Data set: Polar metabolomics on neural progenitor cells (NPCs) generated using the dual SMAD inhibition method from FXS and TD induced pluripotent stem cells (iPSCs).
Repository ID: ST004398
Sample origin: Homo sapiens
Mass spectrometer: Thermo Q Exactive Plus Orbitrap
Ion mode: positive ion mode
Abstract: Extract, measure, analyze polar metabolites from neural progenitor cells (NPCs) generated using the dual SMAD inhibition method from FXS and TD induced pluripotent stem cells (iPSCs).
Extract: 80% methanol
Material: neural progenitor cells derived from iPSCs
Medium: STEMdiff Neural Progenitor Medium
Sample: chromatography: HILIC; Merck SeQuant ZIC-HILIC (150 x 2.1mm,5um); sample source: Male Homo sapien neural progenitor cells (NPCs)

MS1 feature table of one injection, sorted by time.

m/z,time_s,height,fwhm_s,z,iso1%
179.990,964,3.7e4,23,-,-
212.085,964,3.6e4,42,-,-
222.149,966,4.7e4,35,-,-
232.169,966,4.1e4,14,-,-
204.123,966,3.7e4,26,-,-
211.108,966,3.5e4,13,-,-
214.099,967,5.1e4,100,-,-
211.169,967,4.5e4,7,-,-
83.050,967,4.1e4,22,-,-
202.918,967,3.9e4,12,-,-
380.241,967,3.9e4,30,-,-
199.133,967,3.7e4,14,-,-
228.196,967,3.7e4,23,-,-
476.851,967,3.7e4,19,-,-
315.272,967,3.3e4,10,-,-
135.117,969,3.7e4,14,-,-
111.081,969,3.6e4,10,-,-
185.154,970,5.3e4,97,-,-
115.076,970,4.5e4,14,-,-
264.889,972,4.4e4,14,-,-
193.143,972,3.5e4,26,-,-
258.170,973,4.0e4,12,-,-
251.164,973,3.8e4,7,-,-
256.263,973,3.7e4,12,-,-
244.191,973,3.2e4,7,-,-
123.117,975,4.2e4,56,-,-
142.052,977,3.5e4,9,-,-
174.076,977,3.4e4,12,-,-
173.129,979,4.4e4,16,-,-
297.242,979,3.8e4,10,-,-
140.071,982,3.8e4,22,-,-
